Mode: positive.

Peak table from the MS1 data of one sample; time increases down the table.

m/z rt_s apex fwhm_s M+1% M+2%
792.566 636 5.6e4 1 62 -
232.927 636 5.5e4 2 - -
844.537 636 5.0e4 2 - -
198.938 636 4.8e4 2 - -
797.623 636 4.4e4 2 - -
474.831 636 4.3e4 1 - -
464.747 636 4.1e4 2 23 -
779.557 636 4.1e4 1 90 -
870.550 636 2.8e4 2 48 -
494.809 636 2.6e4 1 - -
385.901 636 2.5e4 1 - -
477.756 636 2.5e4 2 - -
754.541 636 2.4e4 2 32 -
404.785 636 2.1e4 2 66 -
257.939 636 2.0e4 2 - -
731.597 636 2.0e4 2 - -
458.853 636 1.9e4 1 - -
717.588 636 1.9e4 2 - -
426.319 636 1.8e4 3 - -
807.083 636 1.7e4 1 - -
328.898 636 1.6e4 1 - -
732.590 636 1.6e4 2 - -
872.567 636 1.6e4 2 - -
216.950 636 1.5e4 2 - -
822.636 636 1.5e4 2 30 -
830.563 636 1.4e4 2 - -
805.570 636 1.4e4 1 113 -
218.911 636 1.4e4 2 - -
417.784 636 1.3e4 2 - -
234.883 636 1.3e4 2 - -
398.761 636 1.3e4 2 - -
742.535 636 1.2e4 2 - -
700.528 636 1.0e4 2 60 -
751.053 636 9.9e3 1 - -
772.059 636 9.3e3 1 - -
327.201 636 7.2e3 5 - -
399.270 636 6.9e3 2 - -
438.795 636 6.8e3 2 - -
697.474 636 5.9e3 2 - -
526.289 636 5.3e3 2 - -
806.569 636 6.4e4 2 42 -
386.761 636 4.8e4 2 51 -
371.265 636 4.6e4 2 47 -
414.282 636 4.5e4 3 - -
391.776 636 4.2e4 2 57 -
184.072 636 4.0e4 2 - -
392.780 636 3.6e4 1 - -
763.606 636 3.6e4 2 - -
770.610 636 3.2e4 1 35 -
702.541 636 3.2e4 2 - -
603.530 636 3.1e4 3 40 -
321.209 636 3.0e4 2 - -
362.237 636 3.0e4 3 24 -
718.574 636 2.9e4 3 36 -
425.784 636 2.8e4 2 - -
273.914 636 2.7e4 2 - -
319.195 636 2.3e4 2 - -
720.583 636 2.2e4 2 38 -
406.792 636 2.1e4 2 - -
776.553 636 2.0e4 2 31 53
143.979 636 2.0e4 2 - -
242.913 636 1.8e4 3 - -
408.768 636 1.7e4 2 - -
800.642 636 1.7e4 1 - -
223.987 636 1.4e4 4 - -
396.259 636 1.4e4 2 51 -
336.221 636 1.4e4 2 - -
331.844 636 1.3e4 2 - -
382.748 636 1.3e4 2 44 -
839.627 636 1.3e4 2 - -
406.290 636 1.3e4 2 - -
403.754 636 1.3e4 2 - -
490.813 636 1.2e4 3 - -
370.750 636 1.2e4 2 - -
385.278 636 1.2e4 2 - -
730.585 636 1.0e4 2 - -
387.774 636 9.9e3 1 - -
294.835 636 9.7e3 1 54 -
473.733 636 9.7e3 2 - -
346.260 636 9.5e3 2 - -
360.845 636 9.4e3 2 - -
451.742 636 9.3e3 2 - -
456.758 636 9.2e3 2 - -
361.269 636 9.0e3 2 - -
548.412 636 8.5e3 2 - -
802.678 636 8.4e3 2 - -
601.513 636 8.0e3 2 - -
364.258 636 7.3e3 2 - -
173.928 636 7.2e3 10 - -
738.527 636 6.7e3 2 - -
418.292 636 6.6e3 2 - -
381.740 636 6.6e3 2 - -
316.912 636 6.2e3 1 - -
716.516 636 6.0e3 2 - -
585.523 636 5.7e3 2 - -
98.960 637 6.4e4 3 - -
247.891 637 3.5e4 6 - -
627.535 637 2.6e4 3 45 -
100.956 637 2.6e4 3 - -
577.518 637 2.3e4 3 43 -
407.757 637 2.3e4 3 56 -
605.547 637 2.2e4 3 41 -
472.732 637 1.3e4 2 - -
421.772 637 1.1e4 2 - -
629.547 637 9.3e3 3 - -
486.747 637 8.7e3 2 - -
370.352 637 8.3e3 3 - -
383.755 637 8.1e3 3 - -
463.256 637 8.1e3 3 69 -
425.309 637 7.9e3 2 - -
421.267 637 7.5e3 2 - -
485.741 637 7.4e3 2 - -
335.164 637 7.0e3 2 - -
434.304 637 6.0e3 2 - -
611.543 637 5.7e3 2 - -
599.503 637 5.4e3 3 - -
165.988 637 4.2e4 4 - -
287.888 637 2.5e4 2 - -
347.816 637 1.5e4 8 - -
167.986 637 1.2e4 3 - -
337.182 637 9.9e3 2 - -
303.882 637 9.1e3 7 - -
265.900 637 8.3e3 5 - -
925.508 637 7.1e3 3 - -
246.861 637 6.4e3 2 - -
625.512 637 6.1e3 3 - -
96.960 637 6.3e4 6 - -
163.990 637 3.4e4 2 - -
124.956 637 2.0e4 4 - -
258.887 637 1.6e4 27 - -
299.888 637 1.3e4 3 - -
369.350 638 2.4e4 4 - -
126.969 638 1.5e4 4 - -
91.504 638 1.2e4 5 - -
186.955 638 1.1e4 7 - -
945.403 638 1.0e4 1 31 -
176.952 638 9.0e3 1 - -
943.407 638 8.8e3 1 47 -
971.425 638 7.6e3 1 - -
108.961 638 7.3e3 6 - -
131.928 638 3.6e4 3 - -
241.884 638 3.6e4 3 - -
90.506 638 3.1e4 5 - -
174.954 638 2.9e4 3 - -
225.911 638 2.7e4 3 18 -
99.512 638 1.0e4 5 - -
197.915 638 9.0e3 3 - -
243.922 638 7.6e3 3 - -
213.887 638 5.7e3 3 - -
184.983 638 5.5e3 7 - -
124.086 638 6.6e4 6 - -
172.956 638 5.8e4 3 - -
142.976 638 5.0e4 9 - -
115.963 638 1.8e4 7 - -
133.927 638 1.6e4 3 - -
238.943 638 1.0e4 3 - -
98.514 638 1.0e4 3 - -
254.912 638 7.9e3 2 - -
201.974 638 6.7e3 2 - -
265.903 638 6.6e3 3 - -
266.935 638 6.0e3 3 - -
89.507 639 5.4e4 18 - -
111.983 639 2.0e4 15 - -
184.002 639 2.0e4 10 - -
125.082 639 1.3e4 7 - -
278.891 639 1.3e4 6 - -
165.112 639 1.1e4 5 - -
156.985 639 8.9e3 5 - -
127.967 639 7.7e3 4 - -
129.952 639 7.6e3 40 - -
149.082 639 7.4e3 8 - -
117.959 639 6.7e3 6 - -
237.862 639 6.4e3 2 - -
245.914 639 5.8e3 6 - -
154.004 639 5.3e3 13 - -
68.993 639 1.3e4 16 - -
61.007 639 9.7e3 9 - -
81.520 639 3.2e4 8 - -
169.977 640 3.5e4 25 - -
149.955 640 7.9e3 7 - -
256.951 640 5.5e3 8 - -
288.920 640 1.1e4 8 - -
244.946 640 5.7e3 11 - -
118.064 641 1.4e4 11 - -
392.814 641 1.3e4 8 14 -
176.971 641 8.7e3 15 - -
82.014 641 8.3e3 14 - -
331.841 641 7.2e3 9 - -
123.040 642 1.9e4 15 - -
297.875 642 9.2e3 12 - -
272.933 642 8.9e3 11 - -
219.899 642 3.0e4 10 - -
112.955 642 2.5e4 14 - -
237.907 642 7.6e3 9 - -
148.976 642 6.5e3 18 - -
167.012 642 2.5e4 16 - -
151.034 642 6.7e3 27 18 -
156.041 643 8.0e3 12 - -
237.910 644 6.6e3 2 - -
231.907 644 6.1e3 2 - -
131.969 644 9.8e3 8 - -
171.992 644 1.6e4 20 - -
208.943 645 3.2e4 16 - -
236.939 646 1.1e4 32 - -
302.926 647 7.6e3 20 - -
177.950 648 1.3e4 36 - -
115.978 651 5.3e3 43 - -
218.974 653 1.3e4 25 - -
276.895 653 1.0e4 22 - -
318.898 654 9.6e3 24 - -
307.905 655 5.4e3 37 - -
323.878 655 5.6e3 33 - -
114.965 656 1.3e4 39 - -
145.956 656 5.7e3 31 - -
155.989 656 5.5e3 11 - -
334.871 657 7.0e3 22 - -
287.889 657 2.2e4 25 - -
259.895 658 9.6e3 12 - -
279.094 660 5.3e4 1 - -
131.085 660 1.1e4 1 - -
88.021 660 1.1e4 1 - -
77.038 660 1.0e4 2 - -
100.111 660 9.2e3 2 - -
368.844 660 6.0e3 2 - -
231.903 660 5.8e3 5 - -
182.985 660 4.6e4 27 - -
200.995 660 1.3e4 34 - -
219.899 661 6.8e3 21 - -
276.895 662 8.5e3 11 - -
142.972 664 1.2e4 4 - -
259.895 665 7.6e3 5 - -
305.899 666 5.4e3 30 - -
236.070 667 2.3e4 11 - -
142.972 667 1.2e4 2 - -
97.968 668 1.7e4 6 - -
236.942 671 7.3e3 2 - -
218.977 671 6.6e3 3 - -
236.939 672 7.7e3 44 - -
255.942 673 1.0e4 33 - -
276.895 675 5.3e3 2 - -
236.070 681 3.2e4 9 - -
273.951 685 1.3e4 40 - -
236.070 686 3.4e4 3 - -
236.942 686 6.6e3 3 - -
279.095 690 5.7e4 2 11 -
241.980 690 3.8e4 3 - -
362.888 690 3.1e4 4 - -
88.952 690 2.7e4 1 - -
77.038 690 1.9e4 2 - -
198.939 690 1.7e4 2 - -
188.919 690 1.5e4 2 - -
88.022 690 1.3e4 1 - -
220.873 690 1.1e4 2 - -
100.110 690 1.0e4 1 - -
368.843 690 6.7e3 1 - -
273.951 695 1.2e4 6 - -
232.927 695 5.5e3 23 - -
257.979 702 5.6e3 13 - -
273.951 704 1.3e4 7 - -
273.955 708 1.3e4 8 - -
232.927 709 5.7e3 12 - -
257.979 712 5.5e3 3 - -
236.070 713 4.0e4 30 - -
255.942 714 8.6e3 7 - -
255.945 715 8.9e3 7 - -
257.979 717 5.6e3 2 - -
